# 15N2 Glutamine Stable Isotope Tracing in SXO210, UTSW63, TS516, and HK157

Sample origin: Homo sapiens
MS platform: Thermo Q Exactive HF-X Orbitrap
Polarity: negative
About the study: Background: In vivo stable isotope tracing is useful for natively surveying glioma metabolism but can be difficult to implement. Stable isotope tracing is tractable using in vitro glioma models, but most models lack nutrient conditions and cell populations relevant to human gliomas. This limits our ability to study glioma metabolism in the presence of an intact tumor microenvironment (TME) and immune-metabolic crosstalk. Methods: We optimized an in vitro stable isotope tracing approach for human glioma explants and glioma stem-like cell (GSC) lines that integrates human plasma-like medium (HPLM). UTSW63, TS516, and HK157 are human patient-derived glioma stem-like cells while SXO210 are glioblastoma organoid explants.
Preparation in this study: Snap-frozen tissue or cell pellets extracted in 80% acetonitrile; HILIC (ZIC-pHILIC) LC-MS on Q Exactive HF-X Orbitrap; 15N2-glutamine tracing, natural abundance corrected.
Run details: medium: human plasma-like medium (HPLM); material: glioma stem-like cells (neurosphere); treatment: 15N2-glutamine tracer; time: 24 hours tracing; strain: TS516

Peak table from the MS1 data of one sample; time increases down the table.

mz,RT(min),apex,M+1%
305.864,4.27,4.1e4,-
224.013,4.27,3.6e4,-
225.007,4.29,3.6e4,-
156.955,4.31,8.9e4,-
142.929,4.31,3.8e4,-
141.047,4.33,6.0e4,-
720.897,4.33,4.2e4,-
160.949,4.35,5.7e4,-
146.966,4.37,7.4e5,-
180.926,4.39,3.9e4,-
302.066,4.43,1.6e5,-
327.107,4.43,1.0e5,-
140.986,4.43,8.1e4,-
188.939,4.43,6.8e4,-
267.086,4.43,5.0e4,-
158.082,4.43,4.9e4,-
135.044,4.45,5.0e5,-
326.110,4.45,2.7e5,14
168.987,4.45,1.5e5,-
168.948,4.45,1.4e5,-
266.089,4.45,1.4e5,-
303.063,4.45,5.8e4,-
329.085,4.45,4.4e4,-
159.066,4.45,4.0e4,-
288.071,4.45,3.6e4,-
152.017,4.46,7.5e4,-
304.063,4.46,4.3e4,-
348.092,4.46,3.9e4,-
213.018,4.48,9.1e4,-
117.055,4.48,8.5e4,-
116.959,4.48,4.8e4,-
141.020,4.48,3.8e4,-
169.031,4.52,1.2e5,-
214.939,4.52,1.2e5,-
385.114,4.52,6.5e4,-
76.970,4.54,4.7e5,-
168.949,4.54,1.3e5,-
186.113,4.56,6.7e5,12
208.095,4.56,5.5e4,-
94.982,4.56,3.9e4,-
146.028,4.58,6.5e4,-
262.872,4.58,5.3e4,-
384.834,4.58,4.7e4,-
168.993,4.60,5.0e4,-
169.098,4.62,1.5e5,-
176.038,4.62,9.2e4,-
326.851,4.62,6.5e4,-
85.029,4.64,4.8e5,-
148.061,4.64,1.1e5,-
164.978,4.64,5.9e4,-
278.845,4.64,4.1e4,-
308.891,4.64,4.0e4,-
136.044,4.64,3.9e4,-
166.015,4.64,3.6e4,-
73.041,4.66,6.2e4,-
224.861,4.66,4.6e4,-
212.027,4.66,3.6e4,-
276.853,4.68,4.6e4,-
135.986,4.68,3.6e4,-
79.957,4.70,3.9e4,-
136.999,4.72,7.0e5,-
149.994,4.72,7.9e4,-
73.018,4.72,5.1e4,-
168.050,4.72,4.0e4,-
185.014,4.72,4.0e4,-
238.900,4.72,3.9e4,-
137.035,4.74,1.2e5,-
305.079,4.74,1.1e5,-
278.060,4.74,7.9e4,-
302.104,4.74,7.8e4,-
224.858,4.74,6.6e4,-
260.093,4.74,6.1e4,-
101.042,4.74,4.1e4,-
318.078,4.74,4.1e4,-
294.033,4.74,3.6e4,-
212.016,4.76,5.7e4,-
321.052,4.76,4.3e4,-
169.029,4.78,1.2e5,-
168.985,4.78,7.8e4,-
221.024,4.78,3.7e4,-
145.050,4.80,3.9e4,-
336.056,4.82,6.9e4,-
325.065,4.82,4.0e4,-
306.058,4.83,7.5e4,-
309.037,4.83,7.3e4,-
110.024,4.83,6.6e4,-
349.055,4.83,3.7e4,-
243.062,4.85,5.8e5,9
273.060,4.85,1.8e5,-
112.040,4.85,1.5e5,-
244.059,4.85,1.1e5,-
333.081,4.85,9.1e4,-
289.034,4.85,8.7e4,-
355.063,4.85,6.4e4,-
279.039,4.87,1.2e5,-
371.037,4.87,5.3e4,-
296.100,4.87,4.9e4,-
139.051,4.87,4.8e4,-
167.057,4.89,5.2e4,-
94.998,4.89,4.9e4,-
